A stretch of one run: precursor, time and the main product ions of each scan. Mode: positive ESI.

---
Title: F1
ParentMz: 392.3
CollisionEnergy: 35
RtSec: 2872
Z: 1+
peak_mz: [149.0,150.1,167.0,260.2,260.9,278.9,280.1]
rel_int: [100,9,23,7,7,33,5]

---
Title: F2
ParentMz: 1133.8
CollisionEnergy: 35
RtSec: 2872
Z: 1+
peak_mz: [665.4,1043.5,1101.4,1102.4]
rel_int: [2,3,100,43]

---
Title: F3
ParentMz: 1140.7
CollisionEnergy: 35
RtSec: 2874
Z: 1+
peak_mz: [1010.7,1011.8,1053.6,1081.6,1082.7,1083.6,1084.7,1111.6,1121.7,1122.6,1123.7,1124.8]
rel_int: [3,4,4,100,57,20,6,3,39,21,9,2]

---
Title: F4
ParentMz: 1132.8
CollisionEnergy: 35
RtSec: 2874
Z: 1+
peak_mz: [665.5,1043.6,1083.6,1101.5,1102.5]
rel_int: [3,5,3,100,4]

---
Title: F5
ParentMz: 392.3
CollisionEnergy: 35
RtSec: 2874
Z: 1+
peak_mz: [149.0,150.1,167.1,168.1,260.5,279.0,280.1]
rel_int: [100,8,22,3,14,29,5]

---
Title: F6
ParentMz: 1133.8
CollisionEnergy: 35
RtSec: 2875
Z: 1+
peak_mz: [1043.4,1101.5,1102.5]
rel_int: [2,100,51]

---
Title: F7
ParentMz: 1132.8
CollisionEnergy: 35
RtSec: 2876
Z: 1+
peak_mz: [665.5,892.5,1043.4,1101.5,1102.6]
rel_int: [4,3,8,100,4]

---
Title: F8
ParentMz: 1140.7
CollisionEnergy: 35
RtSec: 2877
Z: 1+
peak_mz: [1010.6,1011.6,1053.7,1054.7,1081.6,1082.6,1083.6,1084.7,1111.7,1112.7,1121.7,1122.7,1123.7]
rel_int: [5,3,4,3,100,65,24,8,3,2,38,24,9]

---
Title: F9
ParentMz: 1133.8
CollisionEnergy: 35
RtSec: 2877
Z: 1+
peak_mz: [1043.4,1044.5,1101.4,1102.5]
rel_int: [3,4,100,49]

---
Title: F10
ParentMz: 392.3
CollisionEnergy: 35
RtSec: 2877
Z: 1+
peak_mz: [149.1,150.1,167.0,260.6,279.0,280.0]
rel_int: [100,8,24,12,29,4]

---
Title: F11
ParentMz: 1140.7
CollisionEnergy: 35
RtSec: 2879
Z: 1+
peak_mz: [1010.6,1011.7,1053.7,1081.6,1082.6,1083.6,1084.7,1111.8,1121.7,1122.7,1123.7,1124.7]
rel_int: [3,4,4,100,63,17,7,3,39,22,10,3]

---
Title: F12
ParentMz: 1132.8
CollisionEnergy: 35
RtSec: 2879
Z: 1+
peak_mz: [665.3,1043.6,1101.4,1102.5]
rel_int: [2,5,100,5]

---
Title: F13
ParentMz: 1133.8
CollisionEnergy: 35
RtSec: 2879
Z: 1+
peak_mz: [665.4,1101.5,1102.5]
rel_int: [2,100,51]

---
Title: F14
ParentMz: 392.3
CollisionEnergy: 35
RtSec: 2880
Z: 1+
peak_mz: [149.1,150.1,167.0,168.0,260.6,279.0,280.0]
rel_int: [100,7,22,2,12,29,3]

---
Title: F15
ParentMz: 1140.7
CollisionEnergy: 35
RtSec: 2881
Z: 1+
peak_mz: [914.7,1010.6,1011.6,1053.7,1054.7,1081.7,1082.7,1083.6,1084.7,1111.7,1121.6,1122.6,1123.7,1124.8]
rel_int: [3,4,4,3,3,100,55,22,5,3,40,22,11,2]

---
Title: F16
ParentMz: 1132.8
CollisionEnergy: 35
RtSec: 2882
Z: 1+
peak_mz: [1043.4,1101.4,1102.3]
rel_int: [3,100,3]

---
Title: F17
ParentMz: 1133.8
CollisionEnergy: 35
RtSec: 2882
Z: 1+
peak_mz: [1043.5,1044.5,1101.4,1102.6]
rel_int: [3,2,100,46]

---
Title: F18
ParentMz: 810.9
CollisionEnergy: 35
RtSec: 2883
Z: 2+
peak_mz: [308.2,666.0,667.1,680.1,681.1,722.4,723.1,727.8,736.6,737.6,788.1,789.2,792.8,793.5,794.6,994.5,1065.5,1066.6,1137.0,1164.6,1165.7,1166.6,1221.6,1222.7]
rel_int: [3,14,5,51,13,8,8,3,100,26,14,4,4,6,2,3,11,3,3,16,12,3,7,6]

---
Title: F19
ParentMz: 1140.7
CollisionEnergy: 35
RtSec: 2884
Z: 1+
peak_mz: [1010.8,1011.7,1053.6,1054.6,1081.7,1082.7,1083.6,1084.6,1111.6,1121.7,1122.7,1123.7,1124.7]
rel_int: [3,4,3,3,100,52,23,5,2,35,23,9,2]

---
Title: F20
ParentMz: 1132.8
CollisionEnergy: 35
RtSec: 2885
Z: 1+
peak_mz: [665.5,1043.5,1101.4,1102.6]
rel_int: [2,4,100,2]

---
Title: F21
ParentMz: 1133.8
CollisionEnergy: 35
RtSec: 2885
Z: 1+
peak_mz: [665.2,1043.5,1044.7,1101.5,1102.5]
rel_int: [3,4,3,100,55]

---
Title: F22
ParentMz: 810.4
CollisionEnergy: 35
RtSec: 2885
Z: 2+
peak_mz: [308.2,439.2,538.2,666.1,679.9,680.6,681.6,722.4,723.2,727.5,728.3,736.6,737.7,788.1,789.0,793.4,994.3,995.5,1065.6,1066.6,1164.6,1165.6,1166.7,1221.6,1222.7]
rel_int: [2,2,2,12,35,36,4,8,7,2,4,100,19,15,4,6,3,3,5,3,18,11,2,6,5]

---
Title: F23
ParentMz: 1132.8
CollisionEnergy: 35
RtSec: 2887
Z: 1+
peak_mz: [665.5,1101.4,1102.6]
rel_int: [3,100,4]

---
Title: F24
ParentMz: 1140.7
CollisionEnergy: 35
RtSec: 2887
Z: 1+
peak_mz: [1010.5,1011.6,1053.7,1054.7,1081.7,1082.7,1083.7,1084.7,1111.6,1112.6,1121.7,1122.6,1123.6]
rel_int: [4,3,3,2,100,57,20,7,3,3,38,24,10]

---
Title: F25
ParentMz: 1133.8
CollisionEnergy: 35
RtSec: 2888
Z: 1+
peak_mz: [665.5,1043.4,1101.5,1102.5]
rel_int: [2,3,100,44]

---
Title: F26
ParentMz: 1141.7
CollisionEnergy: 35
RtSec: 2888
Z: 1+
peak_mz: [1010.7,1053.6,1081.6,1082.6,1083.6,1084.7,1085.8,1111.6,1112.7,1121.7,1122.7,1123.7,1124.7]
rel_int: [3,3,100,56,25,7,2,3,2,34,23,11,3]

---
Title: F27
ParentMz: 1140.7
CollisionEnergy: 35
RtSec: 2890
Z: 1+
peak_mz: [1010.6,1011.5,1053.7,1081.6,1082.7,1083.7,1084.7,1111.5,1121.7,1122.7,1123.7,1124.7]
rel_int: [6,3,5,100,55,23,6,3,38,25,9,3]

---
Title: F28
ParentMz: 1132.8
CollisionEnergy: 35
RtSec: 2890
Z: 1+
peak_mz: [665.3,1043.4,1100.9,1101.5,1102.6]
rel_int: [5,3,3,100,6]

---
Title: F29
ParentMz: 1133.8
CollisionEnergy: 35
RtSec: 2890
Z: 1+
peak_mz: [1043.5,1044.5,1101.5,1102.5]
rel_int: [3,3,100,52]

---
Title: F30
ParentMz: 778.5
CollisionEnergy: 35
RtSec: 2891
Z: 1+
peak_mz: [268.2,364.3,377.7,379.1,381.9,382.5,390.6,401.5,426.5,458.6,474.7,489.5,500.4,518.2,519.2,560.7,571.4,572.9,574.3,576.7,595.3,613.6,633.5,647.5,667.5,676.2,707.1,712.6,721.5,727.7,729.6,731.3,742.8,759.2,760.3,762.5]
rel_int: [53,20,92,16,31,16,43,19,32,100,27,24,42,70,15,30,18,30,24,15,82,29,41,21,24,29,19,21,24,79,21,27,26,75,29,25]

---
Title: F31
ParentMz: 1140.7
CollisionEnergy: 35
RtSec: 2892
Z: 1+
peak_mz: [1010.6,1011.6,1053.6,1054.6,1081.6,1082.6,1083.6,1084.7,1111.7,1121.7,1122.6,1123.7,1124.8]
rel_int: [4,3,3,3,100,51,25,9,4,41,16,10,3]

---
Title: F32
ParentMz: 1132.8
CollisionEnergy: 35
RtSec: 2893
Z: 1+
peak_mz: [665.4,892.4,1043.6,1101.5,1102.4]
rel_int: [3,3,3,100,4]

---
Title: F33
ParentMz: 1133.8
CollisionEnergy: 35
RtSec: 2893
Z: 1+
peak_mz: [1043.5,1101.4,1102.5]
rel_int: [3,100,51]

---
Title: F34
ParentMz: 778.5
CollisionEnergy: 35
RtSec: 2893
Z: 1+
peak_mz: [255.2,267.2,281.1,308.3,354.1,378.2,416.4,447.1,467.2,500.7,508.4,518.3,519.2,537.8,571.5,573.4,592.1,595.4,596.2,610.4,623.2,634.2,636.5,652.8,656.0,681.6,698.7,717.1,718.2,724.3,725.6,727.6,729.3,746.6,758.1,761.0]
rel_int: [15,20,42,26,25,57,16,20,19,58,44,32,27,18,20,100,16,36,37,47,34,34,24,23,31,35,62,47,21,23,42,36,14,18,52,22]

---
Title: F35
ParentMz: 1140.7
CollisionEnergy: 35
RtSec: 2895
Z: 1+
peak_mz: [1010.5,1011.6,1053.7,1054.7,1081.6,1082.7,1083.7,1084.7,1111.7,1121.6,1122.7,1123.7]
rel_int: [4,3,3,2,100,59,23,6,3,40,25,11]

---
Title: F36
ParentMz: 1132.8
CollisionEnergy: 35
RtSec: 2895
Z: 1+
peak_mz: [665.4,1043.4,1101.4,1102.4]
rel_int: [2,4,100,4]

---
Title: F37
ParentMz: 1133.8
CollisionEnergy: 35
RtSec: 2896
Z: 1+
peak_mz: [1043.5,1044.5,1101.5,1102.5]
rel_int: [3,2,100,47]

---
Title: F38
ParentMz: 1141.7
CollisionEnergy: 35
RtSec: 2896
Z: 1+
peak_mz: [1010.6,1011.6,1053.7,1081.6,1082.7,1083.7,1084.7,1111.6,1121.7,1122.7,1123.7,1124.8]
rel_int: [4,2,4,100,63,24,8,3,41,24,10,2]

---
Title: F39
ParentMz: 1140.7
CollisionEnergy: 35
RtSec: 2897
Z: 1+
peak_mz: [1010.5,1011.6,1053.6,1054.7,1081.7,1082.7,1083.6,1084.7,1111.7,1121.7,1122.6,1123.7]
rel_int: [5,3,3,2,100,54,20,6,3,38,22,9]

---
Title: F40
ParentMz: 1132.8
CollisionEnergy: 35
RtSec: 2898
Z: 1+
peak_mz: [665.4,1043.4,1083.7,1101.4,1102.6]
rel_int: [3,4,2,100,4]

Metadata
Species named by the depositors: Solanum melongena
MS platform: LTQ-FT (Thermo Fisher Scientific)
This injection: cultivar: Senryounigou; tissue: fruit; organism: Solanum melongena
Data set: Comparison of metabolites among eggplant fruit tissues
